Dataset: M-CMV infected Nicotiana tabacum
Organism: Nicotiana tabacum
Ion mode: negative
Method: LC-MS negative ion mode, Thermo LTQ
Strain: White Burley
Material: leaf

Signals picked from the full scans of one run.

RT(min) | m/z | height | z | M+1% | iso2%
5.62 | 727.0 | 1.2e4 | - | - | -
5.62 | 613.4 | 1.1e4 | 1 | 19 | -
5.63 | 313.3 | 4.0e4 | 1 | 15 | -
5.63 | 677.4 | 2.6e4 | 1 | 31 | -
5.63 | 741.2 | 1.2e4 | - | - | -
5.64 | 831.6 | 1.5e5 | 1 | 49 | 17
5.64 | 437.5 | 1.6e4 | 1 | 41 | -
5.64 | 377.4 | 1.5e4 | 1 | 29 | -
5.64 | 345.4 | 4.9e5 | - | - | -
5.64 | 445.5 | 1.7e5 | 1 | 35 | -
5.64 | 513.3 | 1.7e5 | 1 | 25 | 9
5.64 | 269.4 | 1.1e5 | - | - | -
5.64 | 347.5 | 3.6e4 | - | - | -
5.64 | 645.8 | 2.7e4 | - | - | -
5.64 | 457.5 | 1.8e4 | - | - | -
5.64 | 620.8 | 1.7e4 | - | - | -
5.64 | 747.6 | 1.7e4 | 1 | 58 | -
5.64 | 406.7 | 1.6e4 | - | - | -
5.64 | 707.5 | 1.3e4 | 1 | 71 | -
5.64 | 341.4 | 1.2e4 | 1 | 35 | -
5.65 | 349.1 | 3.3e5 | 1 | 26 | 4
5.65 | 299.4 | 2.1e5 | 1 | 21 | 9
5.65 | 305.3 | 8.3e4 | - | - | -
5.65 | 348.5 | 4.5e4 | - | - | -
5.65 | 380.2 | 4.5e4 | - | - | -
5.65 | 302.6 | 4.4e4 | 1 | 28 | -
5.65 | 380.9 | 2.7e4 | - | - | -
5.65 | 915.5 | 2.0e4 | - | - | -
5.65 | 367.5 | 1.6e4 | - | - | -
5.65 | 393.2 | 1.2e4 | - | - | -
5.66 | 219.3 | 1.1e5 | 1 | 16 | -
5.66 | 336.5 | 8.5e4 | 1 | 25 | -
5.66 | 499.5 | 5.9e4 | 1 | 31 | 11
5.66 | 476.4 | 5.2e4 | 1 | 29 | 9
5.66 | 411.9 | 4.7e4 | 1 | 26 | -
5.66 | 471.5 | 1.4e4 | - | - | -
5.66 | 379.5 | 1.0e4 | - | - | -
5.67 | 327.4 | 4.3e4 | 1 | 19 | -
5.67 | 398.0 | 1.9e4 | 1 | 36 | -
5.67 | 874.6 | 1.8e4 | - | - | -
5.67 | 727.6 | 1.4e4 | - | - | -
5.68 | 269.3 | 1.6e5 | 1 | 19 | -
5.68 | 307.5 | 1.9e4 | - | - | -
5.68 | 677.3 | 1.8e4 | 1 | 42 | 21
5.68 | 411.1 | 1.4e4 | - | - | -
5.69 | 485.4 | 5.4e4 | 1 | 29 | 8
5.69 | 937.6 | 2.7e4 | 1 | 63 | -
5.69 | 594.1 | 5.1e4 | 1 | 35 | -
5.69 | 295.4 | 3.4e4 | 1 | 18 | -
5.69 | 580.2 | 3.4e4 | 1 | 32 | -
5.70 | 400.9 | 3.7e4 | 1 | 20 | -
5.70 | 583.5 | 1.9e4 | 1 | 32 | 14
5.70 | 621.8 | 1.1e4 | - | - | -
5.72 | 499.4 | 1.1e5 | 1 | 33 | 6
5.72 | 773.3 | 9.8e4 | 1 | 42 | 17
5.72 | 839.7 | 4.0e4 | 1 | 50 | -
5.73 | 721.6 | 1.9e4 | - | - | -
5.73 | 511.5 | 1.6e4 | 1 | 42 | -
5.73 | 805.5 | 1.4e4 | 1 | 44 | -
5.73 | 92.3 | 1.2e4 | - | - | -
5.73 | 790.7 | 1.1e4 | - | - | -
5.74 | 599.4 | 3.2e4 | 1 | 40 | -
5.74 | 394.2 | 1.7e4 | - | - | -
5.74 | 515.3 | 1.3e4 | - | - | -
5.74 | 857.7 | 1.2e4 | 1 | 61 | -
5.75 | 395.1 | 3.7e4 | - | - | -
5.75 | 653.4 | 3.1e4 | 1 | 38 | 17
5.75 | 351.1 | 1.8e4 | - | - | -
5.75 | 277.3 | 1.7e4 | 1 | 20 | -
5.76 | 379.5 | 6.9e4 | 1 | 25 | -
5.76 | 594.1 | 5.3e4 | 1 | 32 | -
5.76 | 461.5 | 3.4e4 | 1 | 26 | 14
5.76 | 525.5 | 2.4e4 | 1 | 27 | 30
5.76 | 437.4 | 2.2e4 | 1 | 29 | -
5.77 | 318.6 | 5.0e6 | 1 | 17 | 2
5.77 | 317.7 | 1.8e6 | - | - | -
5.77 | 637.5 | 5.1e5 | 1 | 31 | 7
5.77 | 636.6 | 2.3e5 | - | - | -
5.77 | 186.1 | 3.8e4 | - | - | -
5.77 | 664.5 | 3.3e4 | 1 | 39 | -
5.77 | 157.2 | 2.2e4 | - | - | -
5.77 | 764.5 | 1.9e4 | 1 | 66 | 20
5.77 | 650.7 | 1.7e4 | 1 | 24 | -
5.77 | 722.6 | 1.5e4 | 1 | 55 | -
5.77 | 602.4 | 1.3e4 | - | - | -
5.77 | 763.6 | 1.1e4 | - | - | -
5.77 | 364.4 | 1.1e4 | - | - | -
5.77 | 416.4 | 1.1e4 | - | - | -
5.78 | 316.8 | 1.9e5 | - | - | -
5.78 | 635.9 | 6.8e4 | - | - | -
5.78 | 315.8 | 2.6e4 | - | - | -
5.78 | 791.7 | 2.1e4 | 1 | 50 | -
5.78 | 743.6 | 1.3e5 | - | - | -
5.78 | 452.4 | 5.3e4 | 1 | 25 | 5
5.79 | 106.8 | 2.0e4 | 1 | 7 | -
5.79 | 667.4 | 1.3e4 | - | - | -
5.79 | 725.6 | 1.2e4 | 1 | 62 | -
5.79 | 395.0 | 3.8e4 | 1 | 36 | -
5.79 | 351.0 | 2.6e4 | - | - | -
5.79 | 277.4 | 1.3e4 | - | - | -
5.80 | 634.9 | 2.5e4 | - | - | -
5.80 | 629.3 | 1.9e4 | - | - | -
5.80 | 350.4 | 1.8e4 | - | - | -
5.80 | 847.7 | 1.7e4 | 1 | 50 | -
5.80 | 515.4 | 1.4e4 | - | - | -
5.80 | 329.1 | 1.3e4 | - | - | -
5.80 | 687.1 | 1.3e4 | 1 | 61 | -
5.80 | 381.2 | 1.2e4 | - | - | -
5.80 | 853.7 | 1.1e4 | - | - | -
5.81 | 283.4 | 5.2e6 | 1 | 17 | 2
5.81 | 567.0 | 5.8e5 | 1 | 25 | 5
5.81 | 628.9 | 2.7e4 | - | - | -
5.81 | 729.2 | 2.4e4 | 1 | 47 | -
5.81 | 394.6 | 2.2e4 | - | - | -
5.81 | 630.2 | 1.3e4 | 1 | 30 | -
5.81 | 615.3 | 1.2e4 | 1 | 43 | 13
5.81 | 853.6 | 1.2e4 | - | - | -
5.82 | 653.3 | 4.5e4 | 1 | 39 | 13
5.82 | 585.1 | 2.8e4 | - | - | -
5.82 | 659.6 | 3.8e4 | 1 | 59 | 29
5.82 | 301.0 | 3.1e4 | 1 | 19 | -
5.82 | 227.3 | 2.5e4 | - | - | -
5.82 | 641.0 | 2.3e4 | - | - | -
5.82 | 642.4 | 1.3e4 | 1 | 31 | -
5.83 | 385.1 | 1.4e4 | 1 | 24 | -
5.83 | 681.5 | 1.2e4 | 1 | 56 | -
5.84 | 311.5 | 3.8e4 | 1 | 23 | -
5.84 | 400.3 | 1.9e5 | - | - | -
5.84 | 429.1 | 2.1e4 | 1 | 32 | -
5.84 | 641.5 | 1.9e4 | - | - | -
5.84 | 418.7 | 1.3e4 | 1 | 40 | 30
5.85 | 401.0 | 7.7e5 | 1 | 17 | -
5.85 | 357.1 | 4.2e5 | 1 | 21 | 4
5.85 | 403.5 | 1.1e5 | - | - | -
5.85 | 135.0 | 4.6e4 | 1 | 9 | -
5.85 | 356.4 | 4.4e4 | - | - | -
5.85 | 717.7 | 4.0e4 | - | - | -
5.85 | 715.2 | 3.8e4 | 1 | 41 | -
5.85 | 90.9 | 3.7e4 | - | - | -
5.85 | 788.8 | 1.8e4 | - | - | -
5.85 | 761.7 | 1.5e4 | - | - | -
5.85 | 719.7 | 1.2e4 | - | - | -
5.85 | 703.4 | 1.1e4 | 1 | 36 | -
5.85 | 417.5 | 1.0e4 | - | - | -
5.86 | 309.5 | 4.7e4 | 1 | 22 | -
5.86 | 459.6 | 1.4e4 | - | - | -
5.86 | 819.7 | 1.0e4 | 1 | 59 | -
5.86 | 379.5 | 6.4e4 | 1 | 24 | 6
5.86 | 513.3 | 3.2e4 | 1 | 37 | -
5.87 | 745.3 | 6.3e5 | 1 | 41 | 12
5.87 | 646.8 | 6.9e4 | 1 | 50 | 29
5.87 | 789.6 | 1.9e4 | - | - | -
5.87 | 787.9 | 1.4e4 | - | - | -
5.88 | 559.6 | 8.1e4 | 1 | 45 | 24
5.88 | 760.7 | 2.6e4 | - | - | -
5.88 | 517.6 | 2.2e4 | 1 | 52 | -
5.89 | 718.7 | 1.9e4 | - | - | -
5.89 | 341.4 | 1.9e4 | 1 | 24 | 15
5.89 | 659.8 | 2.1e4 | - | - | -
5.91 | 759.7 | 4.0e4 | - | - | -
5.91 | 297.4 | 3.6e4 | 1 | 17 | -
5.91 | 405.5 | 2.0e4 | - | - | -
5.91 | 369.5 | 1.0e4 | - | - | -
5.92 | 570.2 | 7.2e4 | 1 | 29 | -
5.92 | 556.3 | 4.2e4 | 1 | 30 | -
5.92 | 327.5 | 2.7e4 | 1 | 28 | -
5.92 | 396.3 | 1.9e4 | - | - | -
5.92 | 184.1 | 1.4e4 | - | - | -
5.92 | 701.6 | 1.0e4 | - | - | -
5.93 | 480.5 | 1.4e5 | 1 | 32 | 6
5.93 | 397.0 | 9.9e4 | 1 | 25 | 5
5.93 | 353.1 | 7.0e4 | 1 | 25 | -
5.93 | 542.0 | 4.4e4 | 1 | 33 | 10
5.93 | 279.4 | 2.9e4 | 1 | 14 | -
5.93 | 909.4 | 1.6e4 | 1 | 62 | 23
5.93 | 721.6 | 1.1e4 | 1 | 50 | -
5.93 | 555.6 | 1.0e4 | - | - | -
5.94 | 355.4 | 2.9e4 | 1 | 28 | 27
5.94 | 541.7 | 2.3e4 | - | - | -
5.94 | 352.4 | 1.2e4 | - | - | -
5.94 | 873.0 | 1.2e4 | - | - | -
5.95 | 269.3 | 1.2e4 | - | - | -
5.97 | 297.4 | 3.0e4 | 1 | 22 | -
5.97 | 887.2 | 1.4e4 | 1 | 43 | -
5.97 | 599.4 | 4.9e4 | 1 | 42 | 12
5.99 | 669.5 | 4.8e4 | 1 | 42 | 12
6.01 | 396.9 | 1.2e5 | 1 | 18 | 4
6.01 | 353.1 | 5.8e4 | 1 | 29 | -
6.01 | 279.4 | 2.6e4 | 1 | 23 | -
6.01 | 352.4 | 1.6e4 | - | - | -
6.01 | 173.0 | 2.7e4 | - | - | -
6.01 | 527.5 | 2.7e4 | 1 | 32 | 7
6.01 | 383.5 | 1.3e4 | 1 | 24 | -
6.02 | 461.5 | 2.3e4 | 1 | 28 | 14
6.02 | 888.2 | 1.0e4 | - | - | -
6.03 | 907.4 | 2.6e4 | 1 | 50 | -
6.08 | 407.5 | 2.1e4 | 1 | 31 | 28
6.09 | 695.5 | 7.8e4 | 1 | 41 | 12
6.09 | 837.7 | 6.6e4 | 1 | 41 | 20
6.09 | 254.4 | 3.2e4 | - | - | -
